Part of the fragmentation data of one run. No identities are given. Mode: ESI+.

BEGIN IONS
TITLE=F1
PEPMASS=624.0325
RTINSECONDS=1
393.9710 3
415.9713 2
455.9857 3
475.9933 3
477.9878 5
540.0052 12
558.0159 4
622.0287 100
624.0321 3
END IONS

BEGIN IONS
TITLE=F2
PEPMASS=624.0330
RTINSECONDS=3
393.9700 3
455.9892 3
475.9930 3
477.9901 4
540.0055 11
558.0137 4
622.0280 100
624.0298 3
END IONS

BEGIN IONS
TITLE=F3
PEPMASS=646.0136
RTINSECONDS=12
107.0829 6
161.1348 6
177.2134 6
188.9094 6
325.9448 7
326.9372 6
341.8247 8
389.4297 7
392.8856 6
416.3506 6
416.4521 9
416.9112 9
419.4956 6
436.3955 6
437.8727 7
454.4518 7
463.9366 8
469.1035 7
484.8330 8
492.1922 8
495.3011 6
525.3396 6
526.0880 6
542.8630 7
571.7650 7
583.0270 7
622.0132 10
644.0109 100
END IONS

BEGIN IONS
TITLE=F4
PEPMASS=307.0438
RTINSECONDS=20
99.0538 27
116.0165 24
130.0477 62
131.0474 22
131.9944 19
137.0442 24
142.0335 33
144.0109 65
155.0815 28
158.9183 21
159.0242 24
162.0229 87
163.9861 25
165.0581 20
170.0245 25
170.0493 19
175.0002 24
177.0324 94
179.0477 37
184.0729 58
185.0377 62
187.0542 22
202.0401 35
231.0405 100
233.0574 34
235.0186 34
243.0394 24
257.0778 21
END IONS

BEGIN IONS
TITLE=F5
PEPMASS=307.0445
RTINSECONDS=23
113.0317 21
116.0154 22
130.0503 59
131.0450 38
131.9937 33
136.0492 23
136.0725 29
140.0158 39
142.0313 52
144.0105 35
155.0832 23
160.0067 24
162.0241 64
165.0539 43
174.0384 42
175.0009 30
176.0385 21
177.0311 31
179.0465 43
182.0810 24
185.0388 46
193.0032 21
199.0663 20
209.0039 21
231.0405 100
233.0584 27
235.0223 24
307.0477 24
END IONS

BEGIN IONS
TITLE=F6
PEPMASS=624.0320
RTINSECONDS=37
393.9709 3
455.9841 3
475.9906 3
477.9886 5
540.0051 13
558.0155 5
622.0291 100
624.0309 4
END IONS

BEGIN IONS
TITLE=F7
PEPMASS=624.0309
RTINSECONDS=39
393.9701 3
413.9771 3
415.9736 2
455.9895 4
475.9921 3
477.9888 6
540.0040 16
558.0151 4
622.0284 100
624.0321 3
END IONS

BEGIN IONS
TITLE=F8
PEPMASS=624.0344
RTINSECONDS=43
393.9710 3
413.9754 2
415.9729 2
455.9893 3
475.9950 4
477.9893 5
540.0044 13
541.0074 2
558.0162 5
622.0288 100
624.0359 3
END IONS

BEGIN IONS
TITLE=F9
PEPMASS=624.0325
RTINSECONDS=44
331.9523 2
393.9689 3
413.9759 2
415.9699 2
455.9872 4
475.9925 3
477.9876 5
540.0052 12
558.0153 5
622.0291 100
624.0312 2
END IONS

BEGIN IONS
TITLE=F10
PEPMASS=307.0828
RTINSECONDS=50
112.0458 23
130.0507 83
131.9940 61
136.0396 22
142.0320 26
144.0120 22
153.0634 32
154.0487 22
155.0803 20
159.0213 31
162.0205 30
168.0128 32
177.0322 96
179.0489 59
185.0361 100
196.8543 19
199.0810 20
211.0257 21
211.0757 25
219.0131 23
231.0420 83
233.0573 28
235.0203 27
243.0426 43
257.0732 29
263.0195 24
265.0342 19
291.0625 20
END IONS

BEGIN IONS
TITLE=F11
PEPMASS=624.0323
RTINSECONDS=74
393.9705 3
455.9847 3
475.9908 2
477.9879 5
540.0052 12
558.0144 4
622.0282 100
624.0312 3
END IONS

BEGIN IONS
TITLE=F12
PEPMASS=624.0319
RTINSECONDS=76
393.9697 3
413.9772 2
415.9708 2
455.9831 3
475.9920 4
477.9885 5
540.0042 14
558.0166 5
622.0280 100
624.0336 3
END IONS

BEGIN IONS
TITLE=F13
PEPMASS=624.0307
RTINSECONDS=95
393.9709 3
455.9856 3
475.9938 3
477.9891 6
540.0044 11
558.0156 6
622.0288 100
624.0331 3
END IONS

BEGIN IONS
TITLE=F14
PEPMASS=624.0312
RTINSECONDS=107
393.9698 3
455.9850 2
475.9937 3
477.9864 5
540.0048 13
558.0150 4
622.0284 100
624.0308 3
END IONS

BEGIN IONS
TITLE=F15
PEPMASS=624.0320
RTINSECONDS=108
393.9705 4
413.9738 3
455.9864 3
475.9911 3
477.9878 5
540.0042 15
558.0166 5
622.0289 100
624.0292 3
END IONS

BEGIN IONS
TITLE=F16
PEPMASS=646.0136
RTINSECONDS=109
137.0614 7
168.0616 8
186.0778 8
191.1039 7
195.0696 7
226.9373 8
363.9280 8
366.1220 8
402.8931 8
409.7169 11
411.4066 7
417.0246 7
436.4533 8
440.0489 9
452.8448 7
453.1244 7
463.2162 8
476.8115 9
477.9813 9
478.6519 8
483.9653 9
500.4830 10
508.8885 7
541.6298 7
553.9079 8
622.0151 7
635.8539 10
644.0062 100
END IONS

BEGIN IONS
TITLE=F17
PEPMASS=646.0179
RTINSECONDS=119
166.0706 13
169.9893 13
179.0325 13
186.0708 14
224.9927 13
225.9340 16
228.1021 16
242.9412 14
313.1870 13
330.9215 14
351.1412 14
391.3680 16
393.8524 14
400.8066 14
428.9148 14
477.0463 16
480.4342 15
484.8896 16
487.0087 15
499.8822 13
505.4419 13
525.9141 15
531.9192 13
544.7607 13
582.0226 14
587.3306 13
622.0264 18
644.0108 100
END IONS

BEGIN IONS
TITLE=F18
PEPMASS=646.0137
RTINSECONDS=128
136.0739 11
166.0526 8
183.0711 11
193.0928 10
196.0577 8
316.1384 9
379.9092 10
383.7437 9
409.0727 8
410.0716 8
412.2549 9
414.2292 9
434.6508 8
435.9089 8
454.0359 10
488.5735 9
492.4878 8
496.5728 9
498.5305 8
506.9420 8
558.4844 8
566.9729 8
571.2412 8
579.9839 10
612.2902 8
643.8398 8
644.0061 100
646.0131 8
END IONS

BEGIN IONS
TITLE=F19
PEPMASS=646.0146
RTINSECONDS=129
90.9762 9
136.0599 15
152.0552 9
201.0831 10
217.0839 11
278.0265 10
316.0890 10
348.9631 10
350.0421 8
365.6882 9
424.2701 9
424.9837 10
439.3231 11
442.2228 8
443.1231 9
452.2186 8
458.3378 9
471.4858 8
488.3142 10
494.9511 9
497.2296 10
505.6167 11
546.6905 8
585.2299 8
589.9529 10
617.3239 9
618.4865 9
644.0106 100
END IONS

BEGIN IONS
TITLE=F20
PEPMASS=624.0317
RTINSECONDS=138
393.9706 3
413.9762 3
415.9716 3
455.9864 3
475.9926 3
477.9866 5
540.0049 14
558.0157 5
622.0287 100
624.0336 4
END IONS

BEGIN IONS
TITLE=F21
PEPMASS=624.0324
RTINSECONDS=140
331.9529 2
393.9693 3
455.9860 2
475.9938 2
477.9881 4
540.0047 11
558.0144 4
622.0288 100
624.0297 3
END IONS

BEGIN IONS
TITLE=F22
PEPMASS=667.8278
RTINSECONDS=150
129.0639 5
141.0993 12
159.0772 11
169.0943 10
193.9997 5
216.0979 7
259.0881 6
297.1676 8
318.0523 5
355.6873 5
384.1830 8
393.9696 5
405.2119 7
440.2011 9
440.9347 7
447.2257 5
466.8775 6
534.6035 5
540.0037 11
552.2913 9
622.0264 100
622.1431 8
623.0288 20
625.2909 5
629.3566 5
632.7982 5
649.2194 8
654.8655 5
END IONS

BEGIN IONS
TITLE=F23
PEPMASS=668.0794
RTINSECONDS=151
136.0624 7
143.0831 6
155.0789 5
159.0730 10
169.0943 7
240.1314 7
242.1122 6
268.1307 5
306.1477 4
329.1467 4
340.6665 7
356.1980 5
384.1871 5
433.0011 4
440.2233 4
453.2348 5
458.9856 6
468.9510 4
477.9796 5
522.7971 6
534.5850 5
537.2895 4
542.6077 4
559.4491 5
589.0878 5
622.0273 100
623.0256 19
651.3051 4
END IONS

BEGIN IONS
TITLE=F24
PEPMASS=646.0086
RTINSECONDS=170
73.0646 10
133.0650 16
138.0538 13
144.0693 12
179.0360 11
217.0842 11
244.1375 13
314.9017 11
336.9744 11
369.2024 10
372.1966 10
404.8218 11
428.9858 12
429.2166 13
447.2180 12
452.9983 11
463.7271 10
467.8764 11
472.8748 10
482.4046 10
498.0961 11
532.2738 10
545.4957 10
558.8524 10
584.2298 10
593.7352 10
644.0103 100
644.3693 17
END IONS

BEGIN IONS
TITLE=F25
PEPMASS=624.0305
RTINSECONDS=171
331.9531 2
393.9677 2
455.9886 3
475.9938 3
477.9890 7
540.0051 13
558.0156 5
622.0282 100
624.0314 2
END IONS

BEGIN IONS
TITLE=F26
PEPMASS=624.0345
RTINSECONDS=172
331.9537 2
393.9708 3
415.9719 2
455.9844 3
475.9928 3
477.9878 5
540.0071 14
558.0137 5
622.0289 100
624.0343 2
END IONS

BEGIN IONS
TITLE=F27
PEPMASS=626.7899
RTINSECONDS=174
129.0595 14
129.1015 12
155.0791 14
159.0769 12
172.1110 14
175.1425 11
198.0919 16
216.0924 16
235.1204 16
239.1318 11
269.1259 12
316.1176 15
331.9504 14
360.1768 11
361.1523 12
369.1856 10
391.1403 10
392.2274 11
398.1581 11
431.7769 11
477.9913 10
480.0293 12
540.0293 10
542.0167 12
549.2748 20
559.0204 12
623.0338 27
624.0320 100
END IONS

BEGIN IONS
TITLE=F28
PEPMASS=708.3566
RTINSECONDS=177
129.0648 36
129.1018 100
159.0761 39
183.1473 37
186.0891 29
187.0670 22
195.1140 38
212.1030 28
216.1281 26
258.1069 32
258.1443 30
313.1838 49
341.1494 25
360.1729 27
368.1911 29
369.1860 28
425.2164 21
442.2247 29
464.7390 22
470.2141 21
471.2338 22
480.2572 23
480.7405 21
514.2740 34
571.8116 22
602.0284 30
619.3036 22
708.3475 49
END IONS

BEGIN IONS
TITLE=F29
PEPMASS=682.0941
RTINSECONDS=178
102.0532 9
129.1047 8
136.0639 13
195.1107 8
199.1045 8
209.1154 9
216.0885 8
303.1589 9
349.9904 9
400.2298 10
418.1886 8
458.3724 8
459.3231 8
477.9804 11
488.8691 8
526.4811 9
539.9884 13
540.0213 20
553.1972 8
569.7209 8
583.9266 8
599.9975 9
601.0217 8
609.3694 9
622.0279 100
622.8852 10
623.0287 20
656.2675 8
END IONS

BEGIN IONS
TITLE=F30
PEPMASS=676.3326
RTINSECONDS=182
129.1017 58
140.0681 21
159.0766 23
183.1474 22
185.0910 23
203.1015 100
212.1037 18
216.1343 22
217.0823 19
230.1125 25
231.0977 59
232.0993 22
240.0967 15
240.1331 25
258.1076 22
258.1448 15
313.1852 29
359.1567 17
368.1895 20
407.1883 17
416.1925 33
442.2335 34
456.2097 17
464.7222 17
507.2636 25
507.7730 19
601.2864 23
656.3563 15
END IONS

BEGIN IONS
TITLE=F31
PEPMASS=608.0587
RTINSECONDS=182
101.0689 26
129.1011 54
140.0689 51
183.1458 19
201.0855 16
203.0996 100
211.1414 22
213.0823 26
216.1303 18
218.1136 17
230.1121 39
231.0967 45
240.1345 43
258.1041 16
258.1418 37
280.1667 16
309.1578 17
313.1835 23
346.2109 33
371.2018 26
386.2056 21
398.6902 16
442.2219 23
455.7182 16
456.2123 26
483.2128 23
583.2729 20
601.2911 25
END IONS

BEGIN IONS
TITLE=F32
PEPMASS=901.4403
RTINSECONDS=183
101.0691 14
129.1017 38
140.0671 14
168.0627 18
187.0683 20
203.1017 29
217.0850 15
230.1130 26
231.0959 43
240.1300 22
258.1088 19
359.1643 16
368.1461 14
442.2309 16
470.2192 17
507.2682 16
514.2582 19
589.2460 21
619.3027 25
814.3716 14
830.9049 26
831.3884 48
832.3711 19
848.9271 15
851.7497 17
866.4280 18
867.7659 14
901.4417 100
END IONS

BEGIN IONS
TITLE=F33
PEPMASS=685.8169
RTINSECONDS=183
129.1013 27
140.0709 28
168.0649 21
185.0908 30
187.0702 29
203.1023 61
204.1079 17
205.0994 25
217.0791 26
230.1144 20
231.0959 53
240.1310 17
326.1685 17
341.1508 17
359.1588 21
368.1941 17
416.1883 22
464.7190 21
465.2245 17
477.9764 16
507.2621 32
540.0180 19
566.9232 17
589.2589 18
622.0257 100
623.0323 36
631.2874 16
668.7916 16
END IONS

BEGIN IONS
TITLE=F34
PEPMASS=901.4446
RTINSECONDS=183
119.0789 13
129.1011 15
200.1014 14
203.1031 43
216.1333 14
217.0826 13
230.1093 12
231.0958 54
240.1322 18
292.1124 12
313.1916 12
314.1345 11
368.1881 11
386.1925 13
453.2831 11
464.7223 14
507.2687 15
571.2210 14
589.2444 13
656.3611 12
717.3297 16
830.8994 12
831.3811 25
831.8987 12
832.3915 15
895.4302 18
896.1234 16
901.4456 100
END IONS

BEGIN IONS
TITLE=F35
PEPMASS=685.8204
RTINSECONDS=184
124.0744 24
129.1029 46
140.0690 29
159.0757 34
183.1481 22
185.0888 38
199.0736 23
203.1012 73
208.1068 32
213.0913 36
217.0889 28
222.1227 33
230.1165 21
231.1015 38
240.1320 32
270.1423 24
324.1187 21
372.1895 23
393.9715 23
407.6898 31
416.1878 56
456.2025 38
464.7298 21
514.2611 29
555.2118 23
566.9199 26
622.0250 100
623.0290 21
END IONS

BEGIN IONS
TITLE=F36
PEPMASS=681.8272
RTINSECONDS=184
111.0906 16
129.1002 28
140.0739 15
157.0931 10
170.1167 14
183.1497 14
185.0957 16
187.0676 10
203.1015 19
208.1102 12
212.0979 12
231.0953 16
240.1343 10
302.1600 11
416.1885 14
424.1968 11
456.7050 12
475.1797 12
507.2507 13
543.5871 11
589.2404 11
620.0472 11
622.0265 100
623.0322 29
623.2656 12
670.0230 11
677.3030 11
679.8260 13
END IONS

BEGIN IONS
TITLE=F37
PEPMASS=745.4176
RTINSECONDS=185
211.1485 5
215.1346 5
225.1278 8
227.0996 5
230.1178 7
240.1333 5
243.1335 7
248.1217 5
253.1640 11
322.9625 4
333.1455 4
352.2362 5
358.2014 5
382.1989 10
383.2204 5
399.2394 8
452.6594 5
453.2803 4
470.3060 6
476.6604 4
485.7455 5
599.3315 5
617.3721 13
618.3691 7
684.3499 5
710.2882 5
728.4066 6
745.4180 100
END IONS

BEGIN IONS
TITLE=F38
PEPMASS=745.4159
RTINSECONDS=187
112.0808 7
115.0834 7
129.1014 10
185.0912 8
225.1227 9
243.1325 12
248.1246 10
253.1666 10
254.1696 10
299.9914 8
329.2339 7
417.1189 7
504.0478 7
531.2319 10
551.7191 7
553.4641 7
566.0880 8
585.3047 8
600.3730 9
603.6398 8
614.8103 7
622.0242 11
705.9864 9
713.4955 8
729.3859 8
738.5646 7
743.4113 9
745.4169 100
END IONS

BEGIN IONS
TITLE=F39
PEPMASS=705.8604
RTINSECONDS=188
102.0540 12
106.0469 16
129.1015 34
140.0694 26
158.0791 14
168.0628 12
171.1121 19
203.1015 100
216.0939 13
230.1118 17
230.1492 17
231.0974 40
232.0961 11
240.1337 27
258.1091 11
327.1968 17
341.1761 12
360.1578 11
395.2101 13
456.2439 20
457.7166 12
466.7149 20
557.2944 12
592.3098 14
592.6442 14
601.2947 13
702.3300 12
705.8688 21
END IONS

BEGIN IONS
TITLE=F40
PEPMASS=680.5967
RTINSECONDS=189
102.0564 17
106.0518 23
129.1018 46
140.0686 20
159.1178 18
171.1125 42
213.0971 17
213.1290 23
217.0755 22
284.1631 17
286.1393 20
339.1407 21
341.1889 25
397.2122 18
413.9870 22
435.6730 19
437.6900 19
449.4008 17
470.1996 21
488.2116 21
498.3661 17
525.5684 17
555.2763 19
602.3234 23
607.3914 18
622.0305 100
623.0303 22
657.3542 21
END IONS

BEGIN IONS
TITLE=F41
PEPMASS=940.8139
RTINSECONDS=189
155.0891 14
185.0967 18
203.1013 18
275.1770 13
452.4436 12
507.9204 13
514.7700 13
538.3289 14
540.3117 15
572.8417 14
588.2583 13
605.3036 14
664.7534 17
665.1126 14
687.3663 12
748.0986 15
758.8745 13
781.3774 15
787.3805 13
794.7750 13
863.7929 13
864.1619 15
868.0623 13
868.4801 14
907.4340 13
928.4861 12
934.9842 12
940.8182 100
END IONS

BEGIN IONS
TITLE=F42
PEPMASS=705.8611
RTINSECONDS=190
101.0686 18
129.0634 26
129.1015 72
140.0684 52
168.0674 30
171.1113 29
185.0917 28
203.1017 100
204.1033 22
213.0852 19
216.0961 27
230.1118 19
230.1479 18
231.0986 68
240.1342 28
314.1281 28
326.1725 25
327.2044 22
341.1437 18
359.1575 21
456.2385 18
466.7170 20
483.2030 20
557.2878 20
592.3104 22
592.9713 26
627.3220 18
702.3526 18
END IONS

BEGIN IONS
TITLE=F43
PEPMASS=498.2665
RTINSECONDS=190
101.0672 9
102.0542 13
129.1008 51
142.1219 22
143.1164 16
155.0866 9
167.0826 10
171.1127 15
187.1431 100
188.1476 14
197.1240 10
199.1054 12
212.1367 12
213.0821 12
213.1182 19
215.1363 11
231.0915 18
240.0974 12
240.1323 14
244.1364 8
258.1449 8
280.1603 9
313.1790 12
321.6878 9
359.1894 11
369.1762 12
421.2082 12
470.2230 9
END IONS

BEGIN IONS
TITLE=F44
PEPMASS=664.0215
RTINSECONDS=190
129.1028 31
169.1326 15
171.1105 34
187.1422 92
188.1451 20
213.1232 11
230.1500 14
240.1340 14
251.1514 11
258.1443 15
327.2028 11
341.1775 12
342.1949 13
383.1831 12
438.2308 15
439.1943 11
456.2459 12
483.2528 11
526.9507 16
540.0125 15
592.3068 29
592.6498 29
592.9824 27
593.3132 18
611.3411 12
622.0279 100
623.0212 12
653.3005 11
END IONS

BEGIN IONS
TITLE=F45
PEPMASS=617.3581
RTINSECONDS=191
129.1010 23
140.0738 16
168.0018 17
173.1229 19
203.1040 19
243.1353 21
253.1738 20
289.9391 19
331.9499 20
351.9579 30
352.0356 15
358.2020 18
361.0527 16
393.9708 29
399.2304 23
399.8676 16
423.2464 17
453.6508 17
455.9872 23
465.7478 15
475.9943 40
477.9921 23
496.1923 16
522.2519 16
540.0046 100
558.0122 37
596.0456 17
617.3622 97
END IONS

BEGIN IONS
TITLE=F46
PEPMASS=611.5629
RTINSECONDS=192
129.1013 100
136.0737 30
183.0756 17
183.1494 16
195.0741 22
202.1186 21
203.1015 88
214.1185 25
215.1346 17
215.1422 23
216.1322 19
230.1133 19
231.1031 26
240.1337 39
258.1082 20
308.1641 18
314.1281 19
359.1480 19
360.1477 16
369.1384 16
450.2446 18
455.7171 22
521.2879 19
540.7833 19
567.2627 17
582.2947 17
592.6199 19
601.2934 17
END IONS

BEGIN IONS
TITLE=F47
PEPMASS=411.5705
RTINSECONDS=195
110.0683 25
117.0333 14
119.0486 16
120.0789 30
129.1020 51
136.0753 100
138.0818 17
155.0816 20
169.0966 30
169.1354 45
170.0986 16
170.1341 17
171.1502 14
197.1300 36
198.1270 19
207.1128 40
226.1551 71
235.1192 19
272.1823 15
297.1920 14
304.0380 15
312.1429 15
342.2122 18
346.3585 15
359.2409 30
395.1971 14
404.8297 14
407.2300 35
END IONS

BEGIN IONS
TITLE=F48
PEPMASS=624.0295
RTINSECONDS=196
393.9684 3
415.9696 3
455.9868 4
475.9943 3
477.9897 5
540.0046 13
541.0104 2
558.0139 5
622.0287 100
624.0357 2
END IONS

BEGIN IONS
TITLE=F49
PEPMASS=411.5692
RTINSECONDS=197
111.0927 14
120.0495 13
120.0771 19
129.1012 31
136.0750 100
141.1019 25
147.1142 19
152.0603 13
169.0919 18
169.1319 33
189.0983 13
202.0897 15
207.1098 20
226.1573 52
258.0800 16
268.9236 17
287.0139 17
292.8880 20
310.1762 15
323.2192 32
341.2346 20
344.0991 14
359.1176 15
364.1755 14
371.2616 20
391.2387 16
407.2281 21
409.1589 18
END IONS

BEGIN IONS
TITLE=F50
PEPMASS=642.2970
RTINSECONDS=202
102.0574 100
110.0703 80
120.0823 85
125.9984 58
129.0949 73
174.0571 58
211.1868 59
227.1087 74
244.1237 88
256.0909 58
259.1043 62
427.7253 58
443.2076 58
454.7027 60
467.2309 58
495.7004 59
536.2621 60
540.7790 70
568.2780 63
579.2567 67
581.2654 70
602.0153 95
608.8065 58
633.5653 58
634.3120 83
635.8015 61
640.3613 65
642.2946 87
END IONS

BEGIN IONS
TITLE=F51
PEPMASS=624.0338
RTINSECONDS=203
393.9697 3
415.9715 3
455.9875 3
475.9930 3
477.9889 5
540.0054 12
541.0078 2
558.0176 4
622.0289 100
624.0320 2
END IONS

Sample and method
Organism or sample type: Mus musculus
MS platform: maXis
Preparation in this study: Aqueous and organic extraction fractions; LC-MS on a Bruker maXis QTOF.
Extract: aqueous
Study: Mouse dataset
Tags: Mouse
Repository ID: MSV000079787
